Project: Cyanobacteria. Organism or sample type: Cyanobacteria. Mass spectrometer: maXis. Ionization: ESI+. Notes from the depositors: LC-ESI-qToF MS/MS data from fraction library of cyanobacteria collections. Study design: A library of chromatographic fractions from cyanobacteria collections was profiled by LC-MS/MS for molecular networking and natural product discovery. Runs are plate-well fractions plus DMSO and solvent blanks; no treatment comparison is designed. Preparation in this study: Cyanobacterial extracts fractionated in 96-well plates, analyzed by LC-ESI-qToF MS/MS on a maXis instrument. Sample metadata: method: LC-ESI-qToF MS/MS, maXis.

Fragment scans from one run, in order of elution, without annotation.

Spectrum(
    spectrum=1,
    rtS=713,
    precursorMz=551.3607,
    data=[
    (97.106,76),
    (129.989,67),
    (136.110,74),
    (158.962,77),
    (232.126,62),
    (254.288,100),
    (298.344,55),
    (320.333,55),
    (459.279,64),
    (482.535,57)
]
)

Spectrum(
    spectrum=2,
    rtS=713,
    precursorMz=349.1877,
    data=[
    (129.988,4),
    (191.112,6),
    (195.185,4),
    (202.144,4),
    (281.261,4),
    (321.876,6),
    (347.129,5),
    (347.216,5),
    (347.261,7),
    (349.183,100)
]
)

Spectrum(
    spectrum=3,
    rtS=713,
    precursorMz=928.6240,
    data=[
    (158.963,71),
    (226.953,67),
    (326.174,75),
    (345.180,74),
    (362.928,69),
    (372.180,100),
    (388.930,64),
    (447.912,48),
    (869.586,78),
    (925.539,50)
]
)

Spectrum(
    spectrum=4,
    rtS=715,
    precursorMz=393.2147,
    data=[
    (106.947,67),
    (120.984,68),
    (158.966,100),
    (239.148,56),
    (279.122,73),
    (329.107,51),
    (390.250,60),
    (390.305,61),
    (391.180,83),
    (391.304,65)
]
)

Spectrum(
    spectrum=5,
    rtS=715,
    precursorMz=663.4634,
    data=[
    (158.966,14),
    (179.071,11),
    (207.064,11),
    (225.070,18),
    (377.195,14),
    (437.214,11),
    (549.337,24),
    (550.348,12),
    (661.466,100),
    (663.463,32)
]
)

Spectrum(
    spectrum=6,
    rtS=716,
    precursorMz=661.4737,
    data=[
    (151.076,6),
    (207.061,5),
    (225.074,10),
    (377.193,4),
    (437.213,5),
    (549.339,16),
    (550.339,12),
    (601.438,4),
    (658.382,4),
    (661.465,100)
]
)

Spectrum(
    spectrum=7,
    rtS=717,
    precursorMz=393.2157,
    data=[
    (143.886,49),
    (158.964,95),
    (167.031,53),
    (171.057,53),
    (190.966,49),
    (256.962,61),
    (282.212,56),
    (318.163,51),
    (328.263,64),
    (391.198,100)
]
)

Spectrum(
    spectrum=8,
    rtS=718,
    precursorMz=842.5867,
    data=[
    (158.964,38),
    (226.951,100),
    (300.156,80),
    (328.148,31),
    (346.164,41),
    (347.166,58),
    (362.928,33),
    (498.903,30),
    (566.891,29),
    (782.563,68)
]
)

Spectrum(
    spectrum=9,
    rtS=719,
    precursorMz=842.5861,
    data=[
    (158.965,9),
    (226.950,18),
    (272.161,9),
    (300.159,19),
    (346.166,21),
    (347.167,12),
    (430.915,11),
    (730.445,12),
    (782.554,22),
    (842.573,100)
]
)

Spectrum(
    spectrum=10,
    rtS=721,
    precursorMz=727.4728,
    data=[
    (226.951,12),
    (549.338,19),
    (601.448,14),
    (658.506,15),
    (661.463,83),
    (662.464,44),
    (663.472,16),
    (685.432,100),
    (686.436,52),
    (687.447,19)
]
)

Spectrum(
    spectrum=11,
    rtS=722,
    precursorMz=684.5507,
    data=[
    (129.995,35),
    (226.951,100),
    (243.088,51),
    (260.927,43),
    (264.122,30),
    (355.061,33),
    (468.368,36),
    (493.534,31),
    (681.414,52),
    (682.556,39)
]
)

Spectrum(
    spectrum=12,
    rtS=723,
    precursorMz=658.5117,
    data=[
    (161.059,10),
    (207.066,18),
    (225.077,34),
    (377.192,15),
    (489.318,23),
    (546.375,17),
    (549.342,15),
    (601.442,13),
    (656.486,11),
    (658.503,100)
]
)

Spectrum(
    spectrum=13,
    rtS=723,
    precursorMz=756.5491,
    data=[
    (226.952,48),
    (228.144,28),
    (274.143,45),
    (320.149,100),
    (321.153,30),
    (472.263,38),
    (532.286,28),
    (584.390,61),
    (644.410,66),
    (696.517,33)
]
)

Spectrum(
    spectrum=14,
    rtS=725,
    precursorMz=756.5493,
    data=[
    (226.952,55),
    (256.137,24),
    (302.141,52),
    (320.149,100),
    (321.151,40),
    (584.392,58),
    (585.401,33),
    (624.864,26),
    (696.518,65),
    (697.524,27)
]
)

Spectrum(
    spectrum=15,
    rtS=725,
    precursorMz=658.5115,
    data=[
    (207.066,47),
    (225.074,100),
    (377.195,43),
    (434.256,25),
    (435.250,20),
    (437.217,18),
    (489.317,25),
    (546.375,42),
    (549.343,41),
    (601.442,27)
]
)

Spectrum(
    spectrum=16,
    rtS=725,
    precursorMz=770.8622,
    data=[
    (158.964,18),
    (226.952,100),
    (362.926,24),
    (421.249,12),
    (430.915,45),
    (431.914,11),
    (498.904,39),
    (566.887,25),
    (634.878,19),
    (702.858,11)
]
)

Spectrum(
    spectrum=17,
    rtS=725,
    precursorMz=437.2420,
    data=[
    (135.009,53),
    (188.994,43),
    (209.045,50),
    (218.995,49),
    (300.963,50),
    (322.098,64),
    (371.157,100),
    (379.038,44),
    (435.231,60),
    (435.476,82)
]
)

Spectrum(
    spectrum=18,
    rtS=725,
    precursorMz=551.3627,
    data=[
    (217.110,12),
    (254.283,15),
    (283.310,14),
    (311.336,14),
    (437.220,12),
    (465.524,21),
    (541.580,12),
    (548.579,15),
    (549.803,11),
    (551.356,100)
]
)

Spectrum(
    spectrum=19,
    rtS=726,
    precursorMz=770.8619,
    data=[
    (158.965,31),
    (226.952,100),
    (265.963,17),
    (294.934,14),
    (362.926,29),
    (364.930,11),
    (430.912,48),
    (498.897,28),
    (566.886,24),
    (634.869,19)
]
)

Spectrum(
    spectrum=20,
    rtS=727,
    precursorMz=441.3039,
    data=[
    (227.144,7),
    (315.156,8),
    (317.957,7),
    (371.154,7),
    (372.162,9),
    (438.236,14),
    (439.203,6),
    (439.243,8),
    (439.283,10),
    (441.298,100)
]
)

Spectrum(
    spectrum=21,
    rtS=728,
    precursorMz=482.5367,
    data=[
    (166.086,16),
    (226.952,35),
    (243.945,17),
    (254.285,28),
    (276.121,18),
    (282.319,29),
    (332.186,18),
    (441.295,100),
    (442.301,47),
    (464.510,25)
]
)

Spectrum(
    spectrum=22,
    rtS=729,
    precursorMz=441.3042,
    data=[
    (139.072,28),
    (142.063,38),
    (159.113,25),
    (174.081,30),
    (315.153,26),
    (371.155,30),
    (403.254,25),
    (438.238,100),
    (438.283,28),
    (439.248,37)
]
)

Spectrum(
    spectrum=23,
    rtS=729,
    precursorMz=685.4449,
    data=[
    (200.960,8),
    (226.950,20),
    (264.918,7),
    (304.919,8),
    (305.159,7),
    (311.290,10),
    (592.647,8),
    (682.643,8),
    (683.433,100),
    (683.627,7)
]
)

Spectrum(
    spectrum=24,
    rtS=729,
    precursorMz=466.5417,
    data=[
    (149.022,40),
    (158.960,71),
    (175.964,43),
    (226.946,56),
    (254.284,38),
    (265.954,71),
    (314.352,38),
    (427.315,37),
    (463.292,100),
    (463.780,68)
]
)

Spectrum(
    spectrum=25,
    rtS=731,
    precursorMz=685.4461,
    data=[
    (135.005,11),
    (136.110,8),
    (226.952,16),
    (265.964,12),
    (294.940,8),
    (366.223,11),
    (421.216,8),
    (430.914,11),
    (435.321,8),
    (683.429,100)
]
)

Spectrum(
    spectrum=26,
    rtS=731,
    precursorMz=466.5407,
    data=[
    (158.962,44),
    (176.032,42),
    (226.952,54),
    (265.961,95),
    (426.152,49),
    (427.283,45),
    (428.279,44),
    (463.266,100),
    (463.781,89),
    (464.292,49)
]
)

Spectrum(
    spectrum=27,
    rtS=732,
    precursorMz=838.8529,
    data=[
    (158.964,21),
    (226.951,100),
    (346.167,13),
    (362.927,25),
    (430.913,21),
    (498.902,13),
    (566.887,23),
    (634.875,18),
    (702.870,19),
    (770.856,9)
]
)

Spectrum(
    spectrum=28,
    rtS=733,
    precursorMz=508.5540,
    data=[
    (135.005,11),
    (227.130,11),
    (284.297,13),
    (371.166,13),
    (437.245,16),
    (441.299,22),
    (442.297,14),
    (469.327,12),
    (471.105,17),
    (508.547,100)
]
)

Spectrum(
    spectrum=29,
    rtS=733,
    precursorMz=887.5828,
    data=[
    (226.951,100),
    (243.940,27),
    (265.961,21),
    (430.924,26),
    (447.914,25),
    (469.332,25),
    (494.561,22),
    (548.265,28),
    (576.275,26),
    (583.866,18)
]
)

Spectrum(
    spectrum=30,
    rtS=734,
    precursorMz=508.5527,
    data=[
    (129.989,42),
    (254.284,62),
    (270.977,47),
    (437.227,48),
    (439.143,45),
    (441.297,100),
    (442.304,50),
    (469.329,42),
    (471.102,52),
    (506.523,44)
]
)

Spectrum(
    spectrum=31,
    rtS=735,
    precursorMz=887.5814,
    data=[
    (226.951,49),
    (256.966,36),
    (362.919,32),
    (548.224,30),
    (548.265,29),
    (549.255,32),
    (592.269,29),
    (609.266,100),
    (610.276,45),
    (885.574,30)
]
)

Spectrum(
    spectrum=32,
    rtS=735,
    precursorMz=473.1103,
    data=[
    (116.053,16),
    (172.115,20),
    (173.119,10),
    (189.089,11),
    (252.880,10),
    (265.961,13),
    (270.976,15),
    (470.281,14),
    (471.103,100),
    (473.104,62)
]
)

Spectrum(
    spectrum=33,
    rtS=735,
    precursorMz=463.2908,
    data=[
    (158.966,53),
    (226.950,100),
    (243.937,31),
    (337.160,50),
    (379.134,31),
    (393.211,85),
    (395.179,27),
    (395.217,30),
    (441.123,39),
    (461.427,31)
]
)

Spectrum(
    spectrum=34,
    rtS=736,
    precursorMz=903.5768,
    data=[
    (226.951,52),
    (473.242,23),
    (515.248,29),
    (537.252,24),
    (538.256,37),
    (565.245,30),
    (575.265,66),
    (576.267,35),
    (661.303,100),
    (662.308,46)
]
)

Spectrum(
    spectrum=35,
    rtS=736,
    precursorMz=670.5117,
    data=[
    (226.951,58),
    (283.270,22),
    (311.297,22),
    (334.125,23),
    (401.946,22),
    (446.252,100),
    (558.377,92),
    (559.379,39),
    (668.481,22),
    (668.619,28)
]
)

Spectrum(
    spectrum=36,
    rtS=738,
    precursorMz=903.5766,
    data=[
    (226.954,28),
    (515.247,27),
    (538.262,10),
    (565.251,10),
    (575.265,50),
    (576.269,33),
    (625.263,8),
    (661.303,78),
    (662.306,30),
    (903.563,100)
]
)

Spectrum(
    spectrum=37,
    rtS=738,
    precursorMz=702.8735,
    data=[
    (158.965,54),
    (226.951,100),
    (294.940,14),
    (362.927,36),
    (430.914,96),
    (431.919,35),
    (498.899,32),
    (566.888,33),
    (663.468,16),
    (699.989,16)
]
)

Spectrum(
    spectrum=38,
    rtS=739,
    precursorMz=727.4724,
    data=[
    (150.125,43),
    (158.968,19),
    (173.078,19),
    (226.950,51),
    (430.920,30),
    (685.436,100),
    (686.440,55),
    (687.433,31),
    (724.419,19),
    (725.674,29)
]
)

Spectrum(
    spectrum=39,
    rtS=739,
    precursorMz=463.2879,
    data=[
    (189.092,27),
    (200.100,20),
    (218.069,15),
    (226.948,35),
    (227.117,15),
    (232.982,16),
    (333.202,16),
    (393.203,48),
    (461.321,25),
    (463.294,100)
]
)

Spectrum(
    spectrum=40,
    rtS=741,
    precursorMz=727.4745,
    data=[
    (115.110,18),
    (226.953,17),
    (275.150,20),
    (284.923,21),
    (526.274,18),
    (685.435,100),
    (686.440,38),
    (686.491,22),
    (724.646,21),
    (725.647,22)
]
)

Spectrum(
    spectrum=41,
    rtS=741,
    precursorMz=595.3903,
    data=[
    (171.067,11),
    (177.090,12),
    (217.100,17),
    (254.285,22),
    (269.312,12),
    (299.185,12),
    (525.288,20),
    (526.299,13),
    (551.604,17),
    (595.383,100)
]
)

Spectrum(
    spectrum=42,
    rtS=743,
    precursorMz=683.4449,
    data=[
    (156.079,60),
    (170.090,49),
    (242.946,81),
    (277.204,53),
    (423.954,53),
    (549.883,62),
    (590.253,66),
    (613.338,100),
    (652.700,69),
    (679.544,94)
]
)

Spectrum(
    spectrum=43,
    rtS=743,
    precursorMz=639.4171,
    data=[
    (158.968,63),
    (254.291,63),
    (282.316,69),
    (311.301,77),
    (520.574,65),
    (521.605,91),
    (570.331,100),
    (572.843,71),
    (609.116,77),
    (612.401,75)
]
)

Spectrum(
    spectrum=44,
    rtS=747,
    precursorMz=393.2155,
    data=[
    (107.972,9),
    (134.991,6),
    (184.880,5),
    (226.946,12),
    (272.197,6),
    (306.161,8),
    (309.982,5),
    (316.151,8),
    (391.324,6),
    (393.210,100)
]
)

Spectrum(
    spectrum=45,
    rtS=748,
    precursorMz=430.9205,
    data=[
    (158.964,15),
    (197.975,6),
    (226.951,100),
    (228.951,6),
    (256.714,7),
    (362.939,7),
    (400.231,6),
    (429.293,8),
    (429.319,13),
    (429.363,8)
]
)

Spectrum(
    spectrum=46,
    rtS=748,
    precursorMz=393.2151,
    data=[
    (85.972,10),
    (107.968,12),
    (158.968,9),
    (223.075,8),
    (226.952,13),
    (229.107,10),
    (256.966,8),
    (277.111,8),
    (305.169,8),
    (393.211,100)
]
)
